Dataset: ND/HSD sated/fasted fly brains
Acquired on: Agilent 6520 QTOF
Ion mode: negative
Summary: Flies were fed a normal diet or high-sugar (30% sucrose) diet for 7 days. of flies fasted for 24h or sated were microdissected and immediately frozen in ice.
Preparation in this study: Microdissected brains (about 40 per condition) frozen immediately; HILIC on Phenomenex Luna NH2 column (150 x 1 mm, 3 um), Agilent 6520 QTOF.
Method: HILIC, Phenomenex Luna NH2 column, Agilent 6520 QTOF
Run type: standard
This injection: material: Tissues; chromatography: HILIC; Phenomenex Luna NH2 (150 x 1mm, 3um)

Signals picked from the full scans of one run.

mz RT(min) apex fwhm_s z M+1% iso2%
414.873 18.93 2.6e3 22 - - -
473.845 18.93 1.7e3 19 - - -
315.047 18.95 1.3e3 6 - - -
336.898 18.97 6.8e3 72 1 29 -
535.808 18.98 1.6e3 16 - - -
344.006 19.00 9.2e3 10 1 13 -
194.906 19.03 5.7e3 9 1 19 24
165.021 19.05 4.3e3 6 - - -
272.884 19.05 2.6e3 10 - - -
172.974 19.13 2.2e4 9 - - -
115.020 19.15 8.9e3 11 - - -
165.036 19.15 5.7e3 8 - - -
117.035 19.15 4.9e3 8 - - -
396.882 19.15 2.0e3 8 - - -
258.938 19.15 1.7e3 7 - - -
137.044 19.17 4.1e4 8 - - -
133.031 19.17 3.5e4 8 1 6 2
175.060 19.17 5.9e3 11 - - -
71.029 19.17 2.3e3 8 - - -
74.038 19.17 1.9e3 11 - - -
119.036 19.18 1.2e4 10 - - -
310.920 19.18 1.7e3 7 - - -
207.086 19.22 2.6e3 9 - - -
241.018 19.23 5.0e3 9 - - -
318.996 19.23 2.6e3 8 - - -
314.980 19.25 2.9e3 9 - - -
173.974 19.25 2.5e3 11 - - -
482.929 19.25 1.9e3 11 1 23 42
401.038 19.27 4.4e3 6 - - -
521.110 19.27 2.5e3 7 - - -
463.107 19.27 2.1e3 7 - - -
459.044 19.27 2.0e3 6 - - -
464.924 19.27 1.4e3 7 - - -
384.977 19.28 8.3e3 4 - - -
307.001 19.28 6.5e3 4 - - -
194.917 19.28 6.4e3 4 1 12 -
343.034 19.28 6.0e3 5 - - -
431.046 19.28 2.9e3 7 - - -
489.050 19.28 2.5e3 6 - - -
519.059 19.28 2.3e3 6 - - -
422.969 19.28 2.1e3 8 1 21 -
461.051 19.28 1.5e3 5 - - -
495.070 19.28 1.3e3 4 - - -
414.985 19.30 5.1e3 8 1 18 -
542.076 19.30 5.0e3 10 1 25 -
404.949 19.30 4.1e3 7 - - -
462.954 19.30 3.2e3 12 - - -
272.895 19.30 2.8e3 5 - - -
498.982 19.30 1.5e3 8 - - -
525.078 19.30 1.3e3 6 - - -
437.064 19.30 1.3e3 6 - - -
492.961 19.32 2.9e3 6 1 22 -
421.007 19.32 2.5e3 5 - - -
480.969 19.32 1.6e3 10 - - -
540.943 19.32 1.4e3 10 - - -
255.235 19.37 1.3e3 13 - - -
388.969 19.38 1.5e3 15 - - -
292.893 19.40 7.6e3 19 - - -
389.052 19.40 4.9e3 8 - - -
698.125 19.40 2.7e3 10 - - -
233.925 19.40 1.8e3 22 - - -
207.017 19.42 3.5e3 10 - - -
370.870 19.42 2.9e3 20 1 32 -
329.030 19.42 1.8e3 28 - - -
430.839 19.42 1.5e3 17 - - -
252.918 19.43 1.9e4 7 1 10 -
330.896 19.43 3.7e3 8 1 21 -
253.916 19.43 2.2e3 7 - - -
294.889 19.43 1.6e3 21 - - -
112.939 19.45 3.1e3 33 - - -
207.069 19.45 3.0e3 18 - - -
352.860 19.45 2.7e3 20 1 29 -
293.892 19.45 1.9e3 14 - - -
336.900 19.47 5.9e3 22 1 24 -
348.906 19.47 5.8e3 9 1 19 -
310.903 19.47 3.7e3 16 - - -
234.921 19.47 2.4e3 16 - - -
408.871 19.47 2.2e3 9 - - -
274.885 19.47 1.8e3 21 - - -
426.882 19.48 3.1e3 11 - - -
248.977 19.48 1.7e3 11 - - -
335.904 19.50 1.5e3 20 - - -
397.866 19.50 1.3e3 22 - - -
288.951 19.52 6.1e3 11 - - -
366.928 19.52 3.0e3 9 - - -
208.936 19.52 2.6e3 14 - - -
444.909 19.52 1.6e3 9 - - -
287.951 19.52 1.5e3 10 - - -
412.827 19.52 1.4e3 21 - - -
198.958 19.52 1.4e3 10 - - -
232.926 19.53 1.0e4 21 - - -
286.912 19.55 2.9e3 9 - - -
258.923 19.55 2.6e3 27 - - -
340.932 19.55 1.3e3 9 - - -
136.937 19.58 4.3e3 14 - - -
210.926 19.58 1.7e3 15 - - -
534.810 19.58 1.5e3 15 1 53 -
395.868 19.58 1.3e3 21 - - -
286.915 19.60 2.6e3 13 - - -
456.831 19.60 1.2e3 21 1 43 -
474.842 19.62 3.4e3 19 1 42 34
396.866 19.63 3.8e3 22 - - -
784.150 19.65 1.0e5 9 1 32 8
391.572 19.65 1.2e4 10 2 28 -
806.125 19.65 4.5e3 10 1 30 -
822.105 19.65 4.2e3 9 1 33 20
528.053 19.65 2.2e3 9 - - -
255.090 19.65 2.0e3 9 - - -
312.893 19.65 1.3e3 11 - - -
291.084 19.67 7.3e3 10 1 13 -
455.098 19.67 1.8e3 9 - - -
240.870 19.67 1.3e3 10 - - -
502.010 19.70 1.0e4 8 1 27 11
517.029 19.70 4.9e3 9 1 13 18
579.988 19.70 4.6e3 9 1 29 25
439.054 19.70 4.1e3 9 1 12 -
561.975 19.70 1.4e3 9 - - -
424.033 19.72 8.7e3 8 1 19 9
439.051 19.72 5.0e3 9 1 10 -
595.005 19.72 2.7e3 7 - - -
406.023 19.72 2.0e3 9 - - -
657.966 19.72 1.7e3 8 1 36 -
597.997 19.72 1.6e3 8 1 43 -
346.056 19.73 6.2e4 9 1 13 2
361.075 19.73 3.0e4 10 - - -
360.074 19.73 4.2e3 8 - - -
272.882 19.78 1.5e3 10 - - -
121.030 19.92 2.7e5 25 - - -
77.041 19.92 1.8e4 26 - - -
123.035 19.92 2.1e3 23 - - -
187.000 19.95 2.2e3 18 - - -
369.001 19.97 1.4e3 16 1 31 -
165.020 19.98 2.6e5 25 1 9 1
122.033 19.98 2.2e4 26 - - -
353.028 19.98 1.3e3 15 - - -
202.975 20.02 2.6e3 19 - - -
255.234 20.05 1.4e3 36 - - -
258.920 20.17 1.5e3 10 - - -
386.033 20.18 1.8e3 10 - - -
157.124 20.27 1.4e3 67 - - -
272.882 20.45 3.8e3 17 1 21 -
176.897 20.45 1.3e3 14 - - -
194.907 20.47 6.7e3 16 - - -
350.858 20.47 1.7e3 18 1 31 -
116.929 20.48 1.8e3 16 - - -
274.881 20.50 1.5e3 17 - - -
195.907 20.50 1.4e3 17 - - -
132.937 20.60 1.5e3 48 - - -
192.906 20.63 1.3e3 30 - - -
384.032 20.68 1.7e3 9 - - -
595.981 20.68 1.4e3 11 1 38 -
362.051 20.70 4.7e4 10 1 14 3
440.028 20.70 4.8e3 10 1 24 10
518.004 20.70 1.5e3 9 - - -
400.007 20.72 2.7e3 10 - - -
258.921 20.73 2.3e3 34 - - -
156.946 20.75 1.7e3 45 - - -
234.920 20.83 2.4e3 38 - - -
156.945 20.87 1.7e3 9 - - -
430.835 20.98 1.4e3 42 - - -
494.939 21.03 1.3e3 34 - - -
270.882 21.07 1.6e3 49 - - -
234.921 21.18 2.5e3 23 - - -
364.889 21.25 2.0e3 47 1 29 67
286.912 21.33 5.6e3 51 1 20 45
210.921 21.35 2.6e3 56 - - -
316.973 21.42 2.6e3 10 - - -
275.018 21.43 3.1e4 10 1 8 -
312.974 21.43 2.2e3 15 - - -
194.906 21.45 1.8e3 39 - - -
312.897 21.48 2.2e3 46 - - -
274.882 21.48 1.8e3 85 - - -
210.925 21.50 2.7e3 10 - - -
372.863 21.50 1.6e3 42 - - -
338.895 21.50 1.4e3 33 - - -
335.902 21.52 2.0e3 39 - - -
397.864 21.52 1.4e3 40 - - -
147.030 21.65 2.5e3 12 - - -
780.024 21.67 3.4e3 12 1 31 19
502.928 21.67 1.9e3 10 1 29 -
820.044 21.67 1.7e3 10 1 35 -
802.032 21.67 1.4e3 11 1 36 -
742.068 21.68 3.7e4 11 1 24 8
620.021 21.68 1.2e4 10 1 19 4
309.507 21.68 8.7e3 11 2 19 -
294.994 21.68 6.5e3 10 1 16 10
372.971 21.68 3.8e3 12 - - -
764.049 21.68 1.9e3 11 - - -
293.997 21.68 1.7e3 11 - - -
191.020 21.70 1.2e5 12 1 8 2
154.992 21.70 5.3e3 5 - - -
207.070 21.70 3.9e3 189 - - -
210.920 21.70 3.0e3 31 - - -
173.006 21.72 1.7e4 13 - - -
129.020 21.72 4.4e3 11 - - -
117.020 21.72 3.9e3 12 1 8 -
111.009 21.72 3.6e3 13 - - -
85.031 21.72 1.5e3 6 - - -
197.040 21.80 3.5e4 10 - - -
116.026 21.80 5.4e3 10 - - -
